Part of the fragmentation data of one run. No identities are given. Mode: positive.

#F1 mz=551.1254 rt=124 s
<mz>135.0473</mz><i>8</i>,<mz>145.0296</mz><i>7</i>,<mz>163.0401</mz><i>100</i>,<mz>164.0434</mz><i>13</i>,<mz>249.0320</mz><i>5</i>,<mz>273.0289</mz><i>6</i>,<mz>377.0854</mz><i>7</i>,<mz>411.0628</mz><i>12</i>,<mz>429.0712</mz><i>12</i>,<mz>430.0730</mz><i>7</i>

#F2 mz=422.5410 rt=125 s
<mz>131.0008</mz><i>22</i>,<mz>135.0451</mz><i>11</i>,<mz>145.0279</mz><i>11</i>,<mz>149.0118</mz><i>22</i>,<mz>151.0396</mz><i>10</i>,<mz>163.0398</mz><i>100</i>,<mz>164.0415</mz><i>14</i>,<mz>165.0574</mz><i>14</i>,<mz>273.0296</mz><i>20</i>,<mz>303.0913</mz><i>11</i>

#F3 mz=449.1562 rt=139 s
<mz>123.0441</mz><i>16</i>,<mz>147.0449</mz><i>8</i>,<mz>153.0554</mz><i>7</i>,<mz>165.0555</mz><i>100</i>,<mz>166.0592</mz><i>12</i>,<mz>177.0567</mz><i>3</i>,<mz>195.0665</mz><i>3</i>,<mz>207.0670</mz><i>8</i>,<mz>317.1034</mz><i>64</i>,<mz>318.1062</mz><i>12</i>

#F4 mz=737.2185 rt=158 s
<mz>153.0551</mz><i>100</i>,<mz>163.0401</mz><i>41</i>,<mz>193.0508</mz><i>28</i>,<mz>273.0763</mz><i>21</i>,<mz>297.0769</mz><i>24</i>,<mz>301.0717</mz><i>54</i>,<mz>315.0875</mz><i>83</i>,<mz>435.1077</mz><i>31</i>,<mz>453.1196</mz><i>29</i>,<mz>605.1647</mz><i>51</i>

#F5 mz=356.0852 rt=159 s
<mz>123.0447</mz><i>17</i>,<mz>135.0448</mz><i>14</i>,<mz>139.0391</mz><i>100</i>,<mz>145.0289</mz><i>11</i>,<mz>163.0398</mz><i>89</i>,<mz>164.0448</mz><i>12</i>,<mz>197.0121</mz><i>8</i>,<mz>215.0219</mz><i>10</i>,<mz>227.0238</mz><i>12</i>,<mz>347.0449</mz><i>17</i>

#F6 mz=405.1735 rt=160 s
<mz>123.0432</mz><i>19</i>,<mz>147.0448</mz><i>33</i>,<mz>163.0390</mz><i>8</i>,<mz>164.9879</mz><i>6</i>,<mz>165.0558</mz><i>37</i>,<mz>193.0839</mz><i>8</i>,<mz>244.1264</mz><i>11</i>,<mz>262.1291</mz><i>11</i>,<mz>317.0989</mz><i>15</i>,<mz>405.1734</mz><i>100</i>

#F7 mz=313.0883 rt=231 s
<mz>92.0491</mz><i>17</i>,<mz>108.0440</mz><i>31</i>,<mz>154.0618</mz><i>8</i>,<mz>155.0692</mz><i>7</i>,<mz>156.0121</mz><i>42</i>,<mz>156.0774</mz><i>100</i>,<mz>173.0587</mz><i>7</i>,<mz>218.0241</mz><i>7</i>,<mz>245.1046</mz><i>13</i>,<mz>311.0822</mz><i>21</i>

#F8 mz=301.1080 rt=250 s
<mz>107.0497</mz><i>100</i>,<mz>137.0244</mz><i>43</i>,<mz>153.0185</mz><i>84</i>,<mz>153.0545</mz><i>21</i>,<mz>165.0186</mz><i>26</i>,<mz>177.0536</mz><i>34</i>,<mz>195.0645</mz><i>53</i>,<mz>229.0509</mz><i>60</i>,<mz>247.0601</mz><i>21</i>,<mz>257.0467</mz><i>57</i>

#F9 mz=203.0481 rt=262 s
<mz>105.0443</mz><i>5</i>,<mz>107.0493</mz><i>100</i>,<mz>108.0533</mz><i>9</i>,<mz>131.0022</mz><i>5</i>,<mz>149.0128</mz><i>7</i>,<mz>157.0186</mz><i>7</i>,<mz>167.0194</mz><i>6</i>,<mz>188.9846</mz><i>7</i>,<mz>197.0167</mz><i>9</i>,<mz>201.0066</mz><i>12</i>

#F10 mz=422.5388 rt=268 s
<mz>100.9914</mz><i>16</i>,<mz>131.0034</mz><i>85</i>,<mz>149.0120</mz><i>100</i>,<mz>167.0242</mz><i>45</i>

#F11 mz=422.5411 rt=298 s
<mz>112.9901</mz><i>22</i>,<mz>131.0009</mz><i>100</i>,<mz>149.0120</mz><i>82</i>,<mz>167.0236</mz><i>52</i>,<mz>201.0043</mz><i>27</i>,<mz>202.1058</mz><i>19</i>,<mz>239.0442</mz><i>37</i>,<mz>341.1761</mz><i>21</i>,<mz>376.1900</mz><i>23</i>,<mz>385.1896</mz><i>31</i>

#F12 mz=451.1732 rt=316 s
<mz>95.0854</mz><i>2</i>,<mz>135.0802</mz><i>3</i>,<mz>149.0129</mz><i>2</i>,<mz>167.0248</mz><i>2</i>,<mz>245.1497</mz><i>2</i>,<mz>451.1746</mz><i>100</i>

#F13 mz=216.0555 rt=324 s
<mz>95.0456</mz><i>7</i>,<mz>98.9760</mz><i>8</i>,<mz>105.0447</mz><i>8</i>,<mz>107.0490</mz><i>100</i>,<mz>108.0540</mz><i>9</i>,<mz>131.0008</mz><i>10</i>,<mz>149.0125</mz><i>10</i>,<mz>150.0262</mz><i>8</i>,<mz>172.0760</mz><i>6</i>,<mz>177.0054</mz><i>5</i>

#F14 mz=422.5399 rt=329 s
<mz>131.0031</mz><i>92</i>,<mz>149.0119</mz><i>100</i>,<mz>167.0241</mz><i>44</i>,<mz>190.9958</mz><i>14</i>

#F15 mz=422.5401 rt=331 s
<mz>112.9894</mz><i>30</i>,<mz>131.0021</mz><i>100</i>,<mz>149.0129</mz><i>93</i>,<mz>167.0255</mz><i>30</i>,<mz>169.0155</mz><i>25</i>,<mz>219.9879</mz><i>21</i>,<mz>255.0411</mz><i>18</i>,<mz>259.0081</mz><i>19</i>,<mz>393.9717</mz><i>18</i>

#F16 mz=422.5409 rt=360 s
<mz>131.0018</mz><i>74</i>,<mz>149.0122</mz><i>100</i>,<mz>167.0230</mz><i>41</i>,<mz>277.0695</mz><i>17</i>,<mz>393.9702</mz><i>27</i>

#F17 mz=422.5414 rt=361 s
<mz>131.0028</mz><i>77</i>,<mz>149.0141</mz><i>100</i>,<mz>167.0231</mz><i>63</i>,<mz>228.9959</mz><i>22</i>,<mz>242.0031</mz><i>22</i>

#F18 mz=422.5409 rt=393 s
<mz>116.9851</mz><i>17</i>,<mz>131.0034</mz><i>40</i>,<mz>149.0130</mz><i>100</i>,<mz>167.0197</mz><i>26</i>,<mz>289.9449</mz><i>16</i>,<mz>393.9774</mz><i>15</i>,<mz>413.9765</mz><i>17</i>

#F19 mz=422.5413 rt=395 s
<mz>119.0048</mz><i>13</i>,<mz>131.0019</mz><i>81</i>,<mz>149.0130</mz><i>100</i>,<mz>167.0239</mz><i>34</i>,<mz>223.0522</mz><i>19</i>,<mz>393.9664</mz><i>15</i>

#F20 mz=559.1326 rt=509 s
<mz>223.0599</mz><i>12</i>,<mz>287.0065</mz><i>7</i>,<mz>299.0619</mz><i>8</i>,<mz>301.0606</mz><i>6</i>,<mz>358.0717</mz><i>7</i>,<mz>559.1341</mz><i>100</i>

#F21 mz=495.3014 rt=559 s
<mz>336.8027</mz><i>2</i>,<mz>495.3010</mz><i>100</i>

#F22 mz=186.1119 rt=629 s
<mz>93.9530</mz><i>3</i>,<mz>102.9553</mz><i>8</i>,<mz>115.9641</mz><i>3</i>,<mz>116.9722</mz><i>100</i>,<mz>117.9791</mz><i>18</i>,<mz>118.9678</mz><i>39</i>,<mz>119.9744</mz><i>12</i>,<mz>126.9676</mz><i>18</i>,<mz>128.9645</mz><i>7</i>,<mz>148.9607</mz><i>4</i>

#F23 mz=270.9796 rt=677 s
<mz>104.9913</mz><i>7</i>,<mz>115.9641</mz><i>6</i>,<mz>132.9883</mz><i>9</i>,<mz>135.0031</mz><i>100</i>,<mz>148.0910</mz><i>6</i>,<mz>203.0552</mz><i>10</i>,<mz>205.0681</mz><i>8</i>,<mz>230.1415</mz><i>14</i>

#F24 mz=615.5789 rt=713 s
<mz>135.0042</mz><i>12</i>,<mz>179.0309</mz><i>4</i>,<mz>184.9792</mz><i>6</i>,<mz>296.9918</mz><i>4</i>,<mz>615.5811</mz><i>100</i>

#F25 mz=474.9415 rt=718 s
<mz>132.9866</mz><i>9</i>,<mz>135.0031</mz><i>100</i>,<mz>158.9637</mz><i>11</i>,<mz>179.0288</mz><i>9</i>,<mz>184.8892</mz><i>8</i>,<mz>184.9806</mz><i>23</i>,<mz>227.0529</mz><i>9</i>,<mz>270.9770</mz><i>10</i>,<mz>473.2585</mz><i>9</i>,<mz>473.3468</mz><i>9</i>

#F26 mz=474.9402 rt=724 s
<mz>90.9763</mz><i>6</i>,<mz>132.9863</mz><i>6</i>,<mz>135.0036</mz><i>100</i>,<mz>158.9623</mz><i>5</i>,<mz>159.9692</mz><i>5</i>,<mz>184.8896</mz><i>7</i>,<mz>184.9819</mz><i>12</i>,<mz>270.9807</mz><i>25</i>,<mz>473.3463</mz><i>6</i>

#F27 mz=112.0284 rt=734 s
<mz>56.9659</mz><i>49</i>,<mz>57.9341</mz><i>36</i>,<mz>59.9311</mz><i>53</i>,<mz>72.9374</mz><i>52</i>,<mz>90.9477</mz><i>71</i>,<mz>93.0216</mz><i>54</i>,<mz>97.0098</mz><i>100</i>,<mz>98.0070</mz><i>32</i>,<mz>99.9478</mz><i>44</i>,<mz>106.0135</mz><i>40</i>

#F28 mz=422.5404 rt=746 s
<mz>98.9749</mz><i>15</i>,<mz>131.0023</mz><i>72</i>,<mz>149.0129</mz><i>100</i>,<mz>167.0260</mz><i>40</i>,<mz>215.9037</mz><i>12</i>,<mz>247.9080</mz><i>10</i>,<mz>256.9191</mz><i>10</i>,<mz>297.9944</mz><i>10</i>,<mz>413.9780</mz><i>10</i>,<mz>415.9727</mz><i>10</i>

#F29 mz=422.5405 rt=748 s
<mz>98.9749</mz><i>13</i>,<mz>112.9912</mz><i>11</i>,<mz>131.0024</mz><i>95</i>,<mz>134.9954</mz><i>12</i>,<mz>149.0132</mz><i>100</i>,<mz>167.0235</mz><i>54</i>,<mz>247.9107</mz><i>20</i>,<mz>271.9258</mz><i>11</i>,<mz>288.9258</mz><i>10</i>,<mz>331.9515</mz><i>9</i>

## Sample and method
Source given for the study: food metagenome
Acquired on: maXis
This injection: latitude and longitude as deposited: 33.09 N, 116.64 W; strain: apple variety Granny; material: particulate matter from fermenting juice; extract: methanol; method: C18 reverse phase, positive ESI, maXis Impact HD; time: day 90 of fermentation
Study: GFOP - Food - Plate1-26;28
MassIVE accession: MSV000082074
